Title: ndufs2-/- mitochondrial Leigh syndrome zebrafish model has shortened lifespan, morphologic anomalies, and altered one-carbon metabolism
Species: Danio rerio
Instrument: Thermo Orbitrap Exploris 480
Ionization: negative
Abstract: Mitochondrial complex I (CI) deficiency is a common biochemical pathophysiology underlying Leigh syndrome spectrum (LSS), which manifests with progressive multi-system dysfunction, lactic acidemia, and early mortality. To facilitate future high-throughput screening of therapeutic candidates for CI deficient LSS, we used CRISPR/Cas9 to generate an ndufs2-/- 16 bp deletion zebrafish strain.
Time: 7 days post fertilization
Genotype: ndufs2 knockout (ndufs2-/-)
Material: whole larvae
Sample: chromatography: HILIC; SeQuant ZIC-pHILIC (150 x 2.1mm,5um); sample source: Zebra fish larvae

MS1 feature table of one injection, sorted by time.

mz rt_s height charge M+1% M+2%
196.066 41 3.7e5 - - -
108.902 41 3.3e5 - - -
208.073 41 2.9e5 - - -
161.895 41 2.5e5 - - -
116.973 41 2.5e5 - - -
641.093 41 2.5e5 - - -
294.984 41 2.4e5 - - -
208.935 41 2.1e5 - - -
212.988 41 2.1e5 - - -
110.940 41 2.1e5 - - -
207.951 41 1.9e5 - - -
223.925 41 1.9e5 - - -
186.934 41 1.8e5 - - -
99.957 41 1.8e5 - - -
102.056 41 1.6e5 - - -
111.009 41 1.5e5 - - -
121.944 41 1.4e5 - - -
185.082 41 1.2e5 - - -
155.002 43 1.4e6 - - -
85.005 43 1.2e6 - - -
136.943 43 8.9e5 - - -
154.948 43 7.1e5 - - -
270.103 43 6.7e5 - - -
94.925 43 6.6e5 - - -
189.985 43 5.3e5 - - -
168.003 43 5.3e5 - - -
279.010 43 5.3e5 - - -
169.099 43 3.5e5 - - -
96.960 43 3.2e5 - - -
300.992 43 2.6e5 - - -
106.987 43 2.5e5 - - -
165.967 43 2.5e5 - - -
99.007 43 2.4e5 - - -
176.984 43 2.3e5 - - -
339.099 43 2.3e5 - - -
130.958 43 2.2e5 - - -
232.980 43 2.2e5 - - -
201.943 43 2.1e5 - - -
174.955 43 2.1e5 - - -
254.962 43 2.0e5 - - -
247.970 43 2.0e5 - - -
174.947 43 1.9e5 - - -
181.010 43 1.9e5 - - -
95.981 43 1.8e5 - - -
241.073 43 1.5e5 - - -
185.119 43 1.5e5 - - -
294.180 43 1.5e5 - - -
494.872 43 1.4e5 - - -
202.908 43 1.3e5 - - -
224.014 43 1.3e5 - - -
118.970 43 1.3e5 - - -
142.051 43 1.3e5 - - -
248.058 43 1.2e5 - - -
246.058 44 8.5e5 - - -
253.087 44 6.8e5 - - -
149.993 44 6.1e5 - - -
124.002 44 3.8e5 - - -
173.958 44 3.5e5 - - -
88.041 44 3.3e5 - - -
136.949 44 2.8e5 - - -
192.999 44 2.6e5 - - -
248.055 44 2.5e5 - - -
242.177 44 2.4e5 - - -
316.966 44 2.4e5 - - -
379.035 44 2.3e5 - - -
231.996 44 1.9e5 - - -
232.925 44 1.8e5 - - -
138.988 44 1.7e5 - - -
174.041 44 1.6e5 - - -
210.029 44 1.4e5 - - -
183.977 44 1.3e5 - - -
147.030 44 1.2e5 - - -
326.188 45 1.6e6 - - -
369.010 45 1.5e6 - - -
340.203 45 1.5e6 - - -
349.034 45 9.6e5 - - -
350.033 45 8.2e5 - - -
348.036 45 6.7e5 - - -
139.939 45 4.6e5 - - -
369.512 45 3.2e5 - - -
121.030 45 3.2e5 - - -
791.091 45 2.7e5 - - -
171.067 45 2.1e5 - - -
157.087 45 2.0e5 - - -
252.074 45 1.8e5 - - -
196.073 45 1.4e5 - - -
485.284 47 1.9e6 - - -
666.062 47 1.9e6 1 50 -
525.327 47 1.6e6 1 31 -
669.298 47 1.5e6 1 44 -
769.532 47 1.4e6 1 56 -
507.316 47 7.3e5 - - -
314.065 47 6.2e5 - - -
289.079 47 5.0e5 - - -
325.089 47 4.8e5 - - -
290.077 47 4.6e5 - - -
378.037 47 4.5e5 - - -
867.522 47 4.4e5 - - -
126.031 47 4.3e5 - - -
407.133 47 4.1e5 - - -
99.009 47 4.0e5 - - -
159.030 47 3.5e5 - - -
375.011 47 3.4e5 - - -
129.020 47 2.7e5 - - -
114.056 47 2.5e5 - - -
158.894 47 2.4e5 - - -
373.014 47 2.2e5 - - -
169.834 47 1.8e5 - - -
100.004 47 1.6e5 - - -
460.911 47 1.5e5 - - -
158.083 47 1.3e5 - - -
678.299 48 2.1e6 1 51 -
417.212 48 1.9e6 1 25 -
653.303 48 1.7e6 1 42 -
797.563 48 6.6e5 1 76 50
353.216 48 6.4e5 - - -
135.020 48 4.4e5 - - -
787.552 48 4.1e5 - - -
102.010 48 3.7e5 - - -
489.279 48 2.3e5 - - -
201.905 48 2.3e5 - - -
481.301 50 1.5e6 - - -
603.478 50 1.2e6 1 43 33
745.504 50 1.2e6 - - -
423.128 50 1.1e6 - - -
83.058 50 1.0e6 - - -
778.516 50 1.0e6 - - -
627.522 50 9.8e5 1 34 -
473.283 50 8.0e5 - - -
610.499 50 7.1e5 - - -
797.536 50 7.0e5 - - -
590.448 50 6.7e5 - - -
631.509 50 6.0e5 - - -
762.539 50 5.9e5 - - -
307.196 50 5.2e5 - - -
162.983 50 3.1e5 - - -
83.170 50 3.0e5 - - -
183.030 50 2.2e5 - - -
113.025 50 1.7e5 - - -
353.201 51 1.6e6 1 19 -
610.507 51 1.4e6 1 34 -
421.310 51 1.1e6 - - -
590.493 51 1.0e6 - - -
329.240 51 1.0e6 - - -
337.206 51 9.9e5 - - -
367.359 51 9.5e5 - - -
606.411 51 8.6e5 - - -
397.227 51 7.6e5 - - -
311.163 51 7.4e5 - - -
416.285 51 7.2e5 - - -
349.276 51 7.1e5 - - -
733.504 51 6.9e5 - - -
191.020 51 6.7e5 - - -
80.975 51 6.4e5 - - -
204.060 51 6.0e5 - - -
459.328 51 5.7e5 - - -
611.502 51 5.4e5 - - -
374.282 51 5.3e5 - - -
321.212 51 5.1e5 - - -
165.041 51 4.9e5 - - -
421.228 51 4.7e5 - - -
146.046 51 4.6e5 - - -
367.252 51 4.5e5 - - -
617.528 51 4.3e5 - - -
403.196 51 3.0e5 - - -
161.046 51 2.0e5 - - -
403.307 53 1.4e6 - - -
638.538 53 9.3e5 - - -
208.065 53 8.0e5 - - -
307.159 53 7.4e5 - - -
260.129 53 6.7e5 - - -
365.229 53 5.7e5 - - -
136.965 53 5.3e5 - - -
298.153 53 3.4e5 - - -
102.020 53 2.8e5 - - -
148.062 53 2.7e5 - - -
95.025 53 2.3e5 - - -
166.976 53 2.3e5 - - -
279.164 54 2.0e6 - - -
362.238 54 1.5e6 - - -
299.260 54 1.4e6 - - -
390.269 54 1.3e6 - - -
761.536 54 1.3e6 - - -
850.562 54 1.1e6 1 71 -
428.339 54 9.0e5 1 42 -
375.276 54 8.9e5 - - -
360.222 54 8.8e5 - - -
341.207 54 8.8e5 - - -
445.354 54 8.7e5 - - -
383.354 54 8.6e5 - - -
339.327 54 7.9e5 - - -
337.185 54 7.7e5 - - -
331.265 54 7.5e5 - - -
355.323 54 6.8e5 - - -
572.483 54 6.6e5 - - -
801.568 54 6.5e5 - - -
313.079 54 5.9e5 - - -
246.114 54 5.9e5 - - -
473.219 54 5.4e5 - - -
309.281 54 5.4e5 - - -
472.275 54 5.4e5 - - -
919.563 54 5.2e5 - - -
456.204 54 5.1e5 - - -
456.280 54 4.9e5 - - -
343.250 54 4.7e5 - - -
761.497 54 4.6e5 - - -
441.254 54 4.1e5 - - -
735.481 54 4.0e5 - - -
559.332 54 3.9e5 - - -
402.269 54 3.8e5 - - -
388.254 54 3.8e5 - - -
384.313 54 3.7e5 - - -
421.156 54 3.7e5 - - -
113.000 54 3.7e5 - - -
522.291 54 3.0e5 - - -
326.184 54 2.9e5 - - -
182.989 54 2.8e5 - - -
821.547 55 2.2e6 1 42 -
774.548 55 2.0e6 - - -
434.296 55 1.9e6 1 36 -
840.533 55 1.9e6 1 64 33
776.526 55 1.8e6 1 57 -
722.515 55 1.7e6 1 57 -
412.254 55 1.7e6 1 31 -
434.238 55 1.7e6 1 38 -
282.253 55 1.7e6 - - -
799.563 55 1.6e6 - - -
323.170 55 1.5e6 1 28 -
613.543 55 1.4e6 1 44 -
406.264 55 1.3e6 - - -
749.535 55 1.3e6 - - -
875.594 55 1.3e6 1 45 -
786.510 55 1.2e6 - - -
87.838 55 1.1e6 - - -
823.563 55 9.4e5 - - -
760.531 55 9.2e5 - - -
524.307 55 9.1e5 1 34 -
641.574 55 9.1e5 - - -
239.060 55 9.0e5 - - -
808.495 55 7.9e5 - - -
866.558 55 7.4e5 - - -
82.947 55 7.3e5 - - -
810.510 55 7.0e5 - - -
483.757 55 6.9e5 2 81 -
495.280 55 6.6e5 - - -
439.284 55 6.4e5 - - -
793.561 55 6.4e5 - - -
814.518 55 6.2e5 - - -
500.315 55 5.4e5 - - -
223.029 55 5.3e5 - - -
298.240 55 4.6e5 - - -
307.265 55 4.5e5 - - -
821.575 55 4.2e5 - - -
449.175 55 4.1e5 - - -
751.550 55 3.7e5 - - -
143.035 55 3.1e5 - - -
326.271 57 1.4e6 - - -
393.242 57 1.0e6 - - -
408.222 57 7.2e5 - - -
361.260 57 5.2e5 - - -
291.201 57 4.2e5 - - -
133.015 57 3.9e5 - - -
319.242 57 3.7e5 - - -
873.578 57 3.4e5 - - -
810.530 58 2.2e6 - - -
332.191 58 1.6e6 - - -
271.229 58 1.6e6 - - -
98.171 58 9.8e5 - - -
320.191 58 9.6e5 - - -
269.249 58 8.7e5 - - -
279.128 58 8.5e5 - - -
428.248 58 7.1e5 - - -
816.578 58 6.9e5 - - -
295.138 58 6.9e5 - - -
283.138 58 6.8e5 - - -
206.062 58 6.7e5 - - -
449.151 58 6.5e5 - - -
585.511 58 6.5e5 - - -
773.547 58 6.4e5 - - -
305.249 58 5.3e5 - - -
714.510 58 5.1e5 - - -
784.551 58 4.8e5 - - -
717.529 58 4.2e5 - - -
833.584 58 4.1e5 - - -
352.136 58 4.0e5 - - -
432.280 58 3.8e5 - - -
201.041 58 3.4e5 - - -
431.140 58 2.9e5 - - -
555.274 60 2.2e6 1 32 -
98.395 60 2.2e6 - - -
862.563 60 2.0e6 - - -
908.539 60 1.5e6 - - -
499.311 60 1.3e6 - - -
281.144 60 1.2e6 - - -
334.207 60 1.2e6 - - -
297.244 60 1.0e6 - - -
750.546 60 1.0e6 - - -
98.507 60 9.5e5 - - -
497.295 60 9.2e5 - - -
792.558 60 8.9e5 - - -
280.125 60 8.9e5 - - -
92.838 60 8.7e5 - - -
511.275 60 8.5e5 - - -
795.553 60 7.4e5 - - -
363.210 60 6.8e5 - - -
421.273 60 6.2e5 - - -
800.566 60 6.2e5 - - -
98.283 60 6.1e5 - - -
867.541 60 5.7e5 - - -
205.055 60 5.6e5 - - -
404.248 60 5.4e5 - - -
98.395 60 5.1e5 - - -
776.563 60 4.9e5 - - -
255.229 60 4.5e5 - - -
171.030 60 3.6e5 - - -
450.291 60 3.4e5 - - -
97.612 60 3.4e5 - - -
318.175 61 1.4e6 - - -
252.074 61 1.0e6 - - -
838.550 61 9.5e5 - - -
748.489 61 9.4e5 2 83 -
354.175 61 8.0e5 - - -
330.175 61 7.8e5 - - -
736.991 61 6.8e5 - - -
391.299 61 6.3e5 - - -
331.142 61 6.2e5 - - -
812.537 61 6.1e5 - - -
380.191 61 5.6e5 - - -
291.201 61 5.6e5 - - -
307.138 61 5.0e5 - - -
344.191 61 4.7e5 - - -
327.164 61 4.4e5 - - -
686.515 61 3.9e5 - - -
356.191 61 3.8e5 - - -
600.405 61 3.6e5 - - -
454.228 63 8.3e5 - - -
460.764 63 8.1e5 2 54 -
822.532 63 7.9e5 1 57 -
306.175 63 6.9e5 - - -
390.233 63 5.9e5 - - -
723.982 63 5.3e5 2 137 -
95.281 63 3.8e5 - - -
392.248 63 3.2e5 - - -
220.084 64 1.6e6 - - -
617.374 64 6.7e5 2 67 -
328.160 64 6.1e5 - - -
374.201 64 5.7e5 - - -
241.145 64 5.2e5 - - -
605.374 64 5.1e5 - - -
160.912 64 3.2e5 - - -
616.867 64 2.5e5 - - -
400.181 65 2.2e6 1 20 -
593.373 65 2.1e6 2 82 -
236.097 65 2.1e6 - - -
848.547 65 2.1e6 1 65 -
98.171 65 2.0e6 - - -
446.259 65 1.6e6 1 22 -
344.154 65 1.5e6 - - -
227.202 65 1.4e6 - - -
607.389 65 1.2e6 2 50 -
424.217 65 1.2e6 - - -
899.568 65 1.2e6 1 79 -
529.322 65 1.1e6 1 31 -
839.566 65 1.1e6 - - -
749.496 65 1.1e6 - - -
290.144 65 1.0e6 - - -
725.497 65 1.0e6 - - -
300.128 65 9.6e5 - - -
372.186 65 9.4e5 - - -
98.283 65 8.9e5 - - -
783.503 65 8.4e5 - - -
621.402 65 7.7e5 - - -
92.726 65 6.9e5 - - -
101.062 65 6.8e5 - - -
396.186 65 6.8e5 - - -
226.778 65 6.7e5 - - -
592.867 65 6.5e5 - - -
866.593 65 6.4e5 - - -
378.233 65 6.3e5 - - -
151.113 65 6.2e5 - - -
790.505 65 5.7e5 - - -
468.244 65 5.5e5 - - -
738.502 65 5.0e5 2 119 -
747.983 65 4.9e5 - - -
735.983 65 4.8e5 - - -
195.103 65 4.5e5 - - -
295.123 65 4.4e5 - - -
305.217 65 4.4e5 - - -
162.894 65 4.2e5 - - -
101.173 65 3.6e5 - - -
869.557 65 3.4e5 - - -
832.516 67 2.0e6 - - -
869.521 67 1.5e6 1 46 -
98.507 67 1.5e6 - - -
895.536 67 1.4e6 1 57 -
199.171 67 1.1e6 - - -
594.883 67 1.1e6 2 38 -
426.197 67 1.0e6 - - -
716.526 67 9.8e5 - - -
376.217 67 9.8e5 - - -
